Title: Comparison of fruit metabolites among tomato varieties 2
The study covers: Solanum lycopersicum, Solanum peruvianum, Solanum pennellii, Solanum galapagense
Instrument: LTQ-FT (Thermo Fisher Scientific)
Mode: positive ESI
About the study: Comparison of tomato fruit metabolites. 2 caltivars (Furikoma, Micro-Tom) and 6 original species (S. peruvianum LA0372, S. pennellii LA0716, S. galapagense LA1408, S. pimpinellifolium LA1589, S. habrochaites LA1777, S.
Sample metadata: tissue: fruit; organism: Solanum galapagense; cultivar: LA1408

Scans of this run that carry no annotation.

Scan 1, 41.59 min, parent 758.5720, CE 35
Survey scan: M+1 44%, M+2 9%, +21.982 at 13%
MZ <- c(345.2565, 478.5847, 496.3757, 502.2728, 520.5054, 550.3098, 573.4062, 617.5463, 629.8961, 660.3382, 687.4742, 740.5373)
RelativeIntensity <- c(919, 848, 856, 999, 166, 173, 794, 219, 117, 81, 268, 399)

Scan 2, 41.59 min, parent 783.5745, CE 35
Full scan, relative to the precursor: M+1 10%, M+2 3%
MZ <- c(267.9530, 443.3563, 447.2818, 457.2817, 497.3815, 502.2769, 503.1596, 505.3763, 520.4672, 521.3041, 600.6846, 614.8968, 642.5898, 652.9839, 673.8857, 724.3046)
RelativeIntensity <- c(107, 142, 39, 67, 121, 999, 481, 127, 115, 467, 341, 156, 68, 404, 295, 117)

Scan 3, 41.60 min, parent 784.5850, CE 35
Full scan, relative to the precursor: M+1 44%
MZ <- c(456.8992, 499.3339, 502.5063, 503.3134, 504.4119, 506.4354, 520.5313, 521.4033, 522.3541, 559.7034, 595.6942, 599.6910, 659.1005, 725.6619, 731.3242, 740.2387, 751.9181, 766.4290)
RelativeIntensity <- c(90, 517, 723, 999, 615, 59, 531, 512, 327, 523, 65, 121, 55, 75, 187, 96, 214, 193)

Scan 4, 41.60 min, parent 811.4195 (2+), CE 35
MZ <- c(666.3928, 679.8188, 680.4715, 681.4092, 722.9423, 727.6335, 736.8969, 738.0080, 788.5662, 793.6551, 802.2292, 1065.3485, 1066.4675, 1164.4451, 1165.4856, 1166.5001, 1222.5403)
RelativeIntensity <- c(174, 80, 415, 32, 106, 31, 999, 56, 163, 88, 41, 31, 63, 73, 157, 46, 64)

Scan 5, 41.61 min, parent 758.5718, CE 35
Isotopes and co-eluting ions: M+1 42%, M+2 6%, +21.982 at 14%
MZ <- c(471.5761, 478.4346, 495.7740, 496.4569, 502.4780, 520.1835, 573.0593, 575.5685, 598.3233, 609.2773)
RelativeIntensity <- c(98, 779, 163, 375, 637, 396, 210, 999, 35, 156)

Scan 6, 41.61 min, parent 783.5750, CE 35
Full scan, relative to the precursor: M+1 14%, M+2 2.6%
MZ <- c(502.4612, 503.3931, 504.5573, 520.3083, 521.3634, 553.1899, 599.9016, 600.5540, 708.8720, 723.8225, 737.3457, 746.0021)
RelativeIntensity <- c(952, 865, 115, 441, 999, 640, 74, 152, 344, 133, 66, 146)

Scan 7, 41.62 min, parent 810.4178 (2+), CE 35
MZ <- c(666.0414, 680.0786, 680.9741, 722.6103, 727.7383, 736.5421, 737.4321, 787.8148, 788.6227, 793.1585, 801.7375, 994.4129, 1065.4436, 1164.5339, 1165.5417, 1221.6359, 1222.5380)
RelativeIntensity <- c(139, 584, 62, 133, 48, 999, 113, 116, 85, 59, 32, 40, 61, 146, 124, 68, 39)

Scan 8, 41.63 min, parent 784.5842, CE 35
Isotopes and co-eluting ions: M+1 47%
MZ <- c(245.2823, 500.7101, 502.5076, 503.2869, 504.3677, 520.1526, 520.8653, 522.1662, 570.7032, 601.4072, 625.2765, 643.4111, 645.2963, 671.3127, 718.9545, 751.4783)
RelativeIntensity <- c(153, 127, 999, 793, 145, 283, 122, 349, 74, 38, 72, 346, 130, 90, 95, 335)

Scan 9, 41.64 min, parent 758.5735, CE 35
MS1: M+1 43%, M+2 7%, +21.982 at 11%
MZ <- c(381.1437, 448.3419, 478.4480, 496.3128, 502.4062, 520.2499, 575.4828, 594.4775, 599.4545, 617.2598, 659.4167, 660.5901)
RelativeIntensity <- c(49, 138, 269, 476, 999, 120, 52, 99, 63, 204, 160, 166)

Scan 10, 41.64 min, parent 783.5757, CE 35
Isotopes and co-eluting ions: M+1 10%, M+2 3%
MZ <- c(502.1459, 503.4767, 520.2432, 521.3558, 590.4934, 594.5989, 600.5034, 686.6119, 724.3720, 740.3970)
RelativeIntensity <- c(409, 371, 999, 162, 50, 54, 57, 98, 85, 59)

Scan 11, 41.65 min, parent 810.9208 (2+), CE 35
MZ <- c(456.2677, 666.0405, 671.4432, 679.8900, 680.6091, 722.6272, 728.2722, 736.5574, 737.3903, 787.7521, 788.5600, 793.2608, 1065.3845, 1066.4314, 1164.4706, 1165.5129, 1221.5746, 1222.5519)
RelativeIntensity <- c(31, 130, 32, 400, 255, 159, 35, 999, 122, 112, 109, 90, 80, 44, 185, 99, 106, 44)

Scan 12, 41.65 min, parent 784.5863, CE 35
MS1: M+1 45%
MZ <- c(407.4763, 445.1707, 502.2078, 503.2884, 504.4973, 505.2031, 520.1983, 521.1572, 522.2397, 524.7722, 556.0222, 601.8096, 608.5119, 702.8987, 766.3336, 767.3526, 768.2446)
RelativeIntensity <- c(93, 49, 193, 229, 999, 92, 656, 105, 249, 141, 52, 44, 71, 151, 205, 95, 68)

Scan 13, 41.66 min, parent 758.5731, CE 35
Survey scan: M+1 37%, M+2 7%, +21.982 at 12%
MZ <- c(478.4152, 496.4259, 502.4328, 516.5648, 574.6624, 608.4739, 617.4765)
RelativeIntensity <- c(55, 999, 378, 76, 54, 222, 46)

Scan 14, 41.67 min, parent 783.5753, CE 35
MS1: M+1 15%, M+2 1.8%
MZ <- c(502.4137, 503.3694, 504.1932, 520.2756, 521.5131, 553.4692, 599.5756, 765.3417)
RelativeIntensity <- c(999, 580, 44, 208, 40, 212, 48, 126)

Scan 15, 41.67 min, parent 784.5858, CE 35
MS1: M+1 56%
MZ <- c(444.8534, 464.5223, 500.2701, 502.2304, 503.2050, 504.4333, 520.3760, 521.3947, 522.0590, 522.8571, 553.4238, 559.6086, 599.3771, 622.4016, 643.3779, 653.2134, 656.4011, 686.4153, 722.4861, 766.4587, 772.6931)
RelativeIntensity <- c(151, 37, 245, 629, 58, 424, 595, 222, 121, 119, 999, 312, 199, 81, 125, 150, 291, 168, 375, 127, 115)

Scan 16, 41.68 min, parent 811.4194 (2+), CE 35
MZ <- c(666.2032, 667.0150, 680.2340, 681.0382, 722.9121, 728.1258, 736.7596, 737.4641, 788.5474, 793.3093, 793.9125, 802.0889, 995.4070, 1065.4945, 1066.5016, 1067.4478, 1164.5433, 1165.5405, 1166.5808, 1221.5035, 1222.4812)
RelativeIntensity <- c(146, 53, 470, 181, 145, 42, 999, 323, 202, 63, 79, 35, 36, 35, 60, 34, 72, 174, 58, 39, 70)

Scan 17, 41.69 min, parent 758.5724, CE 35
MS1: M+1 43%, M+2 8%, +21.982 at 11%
MZ <- c(325.2863, 422.3926, 451.5069, 478.4275, 479.7028, 496.3266, 502.3906, 519.9103, 520.5203, 575.4819, 617.5467, 740.5214)
RelativeIntensity <- c(85, 135, 123, 488, 122, 785, 999, 78, 189, 147, 91, 200)

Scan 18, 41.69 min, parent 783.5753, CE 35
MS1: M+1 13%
MZ <- c(487.4413, 502.3887, 503.3683, 504.5466, 520.4652, 521.4384, 553.5602, 559.3782, 565.4568, 600.5030, 612.5069, 670.4970, 683.6893, 722.1450, 724.4556, 737.4613)
RelativeIntensity <- c(66, 999, 528, 126, 288, 572, 64, 739, 69, 347, 90, 58, 154, 102, 51, 142)

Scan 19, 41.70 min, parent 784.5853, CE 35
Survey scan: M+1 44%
MZ <- c(407.4205, 502.3387, 504.3688, 506.2369, 518.4955, 519.6157, 520.4050, 522.3516, 545.3851, 553.3873, 554.6059, 578.3944, 598.4067, 599.4517, 600.6590, 642.5433, 643.6456, 671.6539, 697.1756, 742.8320, 767.1465)
RelativeIntensity <- c(225, 999, 592, 82, 151, 119, 889, 798, 124, 720, 207, 38, 141, 197, 238, 90, 918, 68, 233, 219, 200)

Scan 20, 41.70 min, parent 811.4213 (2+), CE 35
MZ <- c(666.3825, 680.2224, 680.9773, 722.7697, 723.4501, 728.0930, 736.7663, 737.4576, 788.3257, 788.9794, 793.3426, 794.1702, 802.0959, 995.4601, 1065.3086, 1066.4581, 1164.4836, 1165.5139, 1166.4695, 1221.5748, 1222.5630)
RelativeIntensity <- c(125, 450, 152, 128, 50, 56, 999, 343, 162, 83, 65, 66, 45, 46, 50, 87, 106, 194, 55, 33, 90)

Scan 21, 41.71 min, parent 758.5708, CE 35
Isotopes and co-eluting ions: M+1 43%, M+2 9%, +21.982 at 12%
MZ <- c(334.8179, 443.1027, 478.4435, 496.3618, 502.3825, 573.3831, 617.6475, 695.6573, 712.3846, 739.5378)
RelativeIntensity <- c(67, 86, 129, 592, 999, 304, 114, 287, 33, 352)

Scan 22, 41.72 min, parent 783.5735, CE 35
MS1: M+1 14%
MZ <- c(502.4150, 503.3843, 504.5648, 520.4154, 521.3209, 575.7673, 598.2051, 599.2299, 642.5640, 709.1921, 766.6285)
RelativeIntensity <- c(999, 847, 183, 489, 403, 43, 91, 31, 77, 75, 43)

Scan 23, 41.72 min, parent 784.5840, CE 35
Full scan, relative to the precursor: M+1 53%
MZ <- c(319.3833, 440.3378, 500.4343, 502.2283, 503.4515, 504.4194, 520.2465, 521.3585, 522.4696, 553.7733, 560.2350, 599.4057, 601.3239, 671.3029, 696.3503, 743.9997, 748.5228, 761.4431)
RelativeIntensity <- c(138, 63, 120, 135, 999, 903, 210, 351, 68, 102, 330, 101, 173, 120, 49, 321, 90, 267)

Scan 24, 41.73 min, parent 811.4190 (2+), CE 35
MZ <- c(666.3810, 680.2502, 680.9832, 722.8245, 728.1577, 736.8878, 788.5032, 793.6854, 995.4540, 1065.5153, 1066.4739, 1164.6392, 1165.5547, 1166.5361, 1221.4749, 1222.5103)
RelativeIntensity <- c(93, 375, 133, 96, 47, 999, 169, 92, 32, 50, 62, 74, 132, 40, 31, 62)

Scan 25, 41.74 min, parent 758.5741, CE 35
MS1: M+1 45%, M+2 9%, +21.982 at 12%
MZ <- c(368.1379, 478.4688, 496.3372, 502.5303, 520.5829, 573.5715, 575.5443, 666.5566)
RelativeIntensity <- c(379, 378, 999, 664, 136, 290, 140, 144)

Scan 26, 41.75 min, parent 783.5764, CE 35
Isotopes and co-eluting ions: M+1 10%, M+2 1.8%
MZ <- c(407.4028, 461.2542, 479.2416, 502.4471, 503.5245, 520.0890, 520.7096, 521.6649, 574.3321, 599.6766, 600.6190, 642.4968, 683.0008, 737.7877, 745.6334, 765.4717, 766.2689)
RelativeIntensity <- c(50, 81, 32, 999, 817, 177, 393, 70, 46, 196, 50, 48, 71, 110, 57, 30, 172)

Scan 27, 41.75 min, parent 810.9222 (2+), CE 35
MZ <- c(308.1960, 456.1714, 538.2112, 666.0215, 671.4130, 679.8184, 680.4785, 722.5850, 727.5324, 728.2202, 736.3124, 736.9479, 788.1335, 788.9329, 792.8664, 793.5616, 801.5219, 994.3603, 1065.3732, 1066.4963, 1136.6440, 1164.4802, 1165.4812, 1166.3488, 1221.5049, 1222.5547)
RelativeIntensity <- c(47, 40, 41, 246, 39, 528, 492, 233, 41, 59, 999, 946, 274, 42, 82, 54, 35, 62, 119, 60, 34, 279, 145, 38, 124, 92)

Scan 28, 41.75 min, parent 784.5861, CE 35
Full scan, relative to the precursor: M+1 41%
MZ <- c(443.4542, 476.4246, 500.4580, 502.3394, 503.7602, 504.5157, 518.3898, 520.2607, 521.4185, 522.5976, 536.2161, 546.2357, 554.3561, 572.4722, 600.6198, 601.5303, 625.4655, 643.4714, 760.9180, 766.0768)
RelativeIntensity <- c(112, 40, 32, 513, 629, 340, 265, 999, 174, 272, 75, 120, 375, 73, 414, 277, 55, 73, 429, 191)

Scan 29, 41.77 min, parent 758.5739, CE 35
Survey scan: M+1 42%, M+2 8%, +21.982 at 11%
MZ <- c(308.2866, 478.4854, 496.2548, 502.3885, 509.1631, 538.4494, 543.6854, 561.2213, 575.6284, 617.7245, 704.9957, 733.2866)
RelativeIntensity <- c(41, 793, 999, 437, 78, 105, 167, 148, 242, 201, 261, 47)

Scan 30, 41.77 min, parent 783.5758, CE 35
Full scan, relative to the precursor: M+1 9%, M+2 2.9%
MZ <- c(319.2450, 342.4080, 433.1215, 502.4814, 503.4923, 520.5916, 521.3480, 559.0098, 598.7284, 600.4438, 681.7955, 717.3629, 724.5698, 761.7755, 766.5694)
RelativeIntensity <- c(97, 114, 199, 388, 999, 485, 304, 649, 79, 272, 62, 260, 46, 234, 102)

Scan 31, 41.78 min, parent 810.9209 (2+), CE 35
MZ <- c(308.4190, 666.0522, 666.9769, 679.8466, 680.5044, 722.6854, 727.7646, 736.5539, 737.4084, 788.0743, 793.2049, 994.4661, 1065.3572, 1066.4932, 1164.4750, 1165.4519, 1221.5292, 1222.5931)
RelativeIntensity <- c(31, 141, 30, 336, 203, 152, 43, 999, 121, 212, 72, 40, 62, 50, 166, 104, 87, 42)

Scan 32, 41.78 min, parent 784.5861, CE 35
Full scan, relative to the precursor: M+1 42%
MZ <- c(373.0552, 387.0858, 391.4327, 429.6618, 451.0745, 502.5256, 503.4622, 504.4391, 506.5160, 516.3971, 518.6538, 520.3773, 521.7417, 522.4855, 599.4525, 601.3681, 643.5285, 693.8571, 728.5861, 737.3683, 766.1796)
RelativeIntensity <- c(100, 176, 198, 123, 43, 455, 999, 528, 150, 50, 92, 487, 351, 43, 334, 157, 151, 82, 92, 111, 56)

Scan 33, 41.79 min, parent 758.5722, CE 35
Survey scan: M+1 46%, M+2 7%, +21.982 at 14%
MZ <- c(335.3830, 356.3762, 448.3215, 478.3399, 496.3514, 502.3405, 575.1124, 617.7129)
RelativeIntensity <- c(52, 57, 85, 838, 620, 999, 30, 321)

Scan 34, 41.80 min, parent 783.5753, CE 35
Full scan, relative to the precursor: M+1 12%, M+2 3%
MZ <- c(404.1485, 446.2628, 502.3686, 503.3916, 520.3170, 559.2007, 587.4004, 599.0832, 690.1680)
RelativeIntensity <- c(70, 94, 999, 743, 308, 149, 70, 114, 286)

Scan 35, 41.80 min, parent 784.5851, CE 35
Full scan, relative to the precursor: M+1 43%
MZ <- c(502.4742, 503.4041, 504.4693, 513.1773, 520.4713, 521.3540, 522.3322, 575.7229, 598.2853, 599.1474, 643.3990, 657.5278, 752.2382, 765.8184)
RelativeIntensity <- c(999, 105, 591, 49, 435, 184, 389, 78, 74, 83, 156, 61, 83, 241)

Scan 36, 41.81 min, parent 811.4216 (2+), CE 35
MZ <- c(666.2443, 666.9534, 680.2539, 681.0172, 722.9805, 728.0912, 736.7448, 737.4537, 788.3575, 789.1329, 793.3255, 794.1229, 802.2305, 1065.5209, 1066.5151, 1164.4553, 1165.5264, 1166.5591, 1221.5853, 1222.5289, 1223.6499)
RelativeIntensity <- c(181, 53, 460, 172, 162, 65, 999, 313, 170, 73, 56, 85, 50, 51, 71, 78, 208, 50, 33, 77, 31)

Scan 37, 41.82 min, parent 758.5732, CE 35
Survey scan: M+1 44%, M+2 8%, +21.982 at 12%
MZ <- c(251.1372, 367.2639, 496.2785, 502.4510, 573.3535, 575.4860, 740.5129)
RelativeIntensity <- c(64, 43, 999, 728, 48, 166, 262)

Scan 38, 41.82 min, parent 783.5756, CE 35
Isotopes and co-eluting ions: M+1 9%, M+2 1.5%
MZ <- c(502.5090, 503.5930, 520.7200, 521.4933, 569.8391, 594.4512, 600.4177, 683.6696, 708.9394, 723.5488, 766.2310)
RelativeIntensity <- c(999, 419, 309, 82, 73, 94, 53, 53, 133, 105, 33)

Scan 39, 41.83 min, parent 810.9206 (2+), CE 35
MZ <- c(666.0248, 667.0644, 680.0658, 680.9236, 722.5949, 727.6669, 736.5464, 737.4065, 788.0790, 793.1987, 994.3911, 1065.5264, 1164.5193, 1165.5338, 1221.5270, 1222.5137)
RelativeIntensity <- c(135, 32, 457, 68, 140, 59, 999, 116, 159, 73, 38, 116, 154, 107, 73, 47)

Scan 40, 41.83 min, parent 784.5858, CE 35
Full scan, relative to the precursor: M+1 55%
MZ <- c(387.3694, 474.1204, 502.2009, 503.2075, 504.5450, 506.4484, 520.1840, 521.0625, 522.7323, 524.2343, 553.9960, 599.3329, 601.7758, 615.5355, 642.6990, 643.5440, 653.7413, 679.4019, 699.2226, 710.1671, 765.8351, 767.2559)
RelativeIntensity <- c(94, 191, 422, 410, 999, 191, 452, 275, 215, 397, 560, 89, 218, 267, 64, 487, 582, 91, 559, 178, 107, 118)
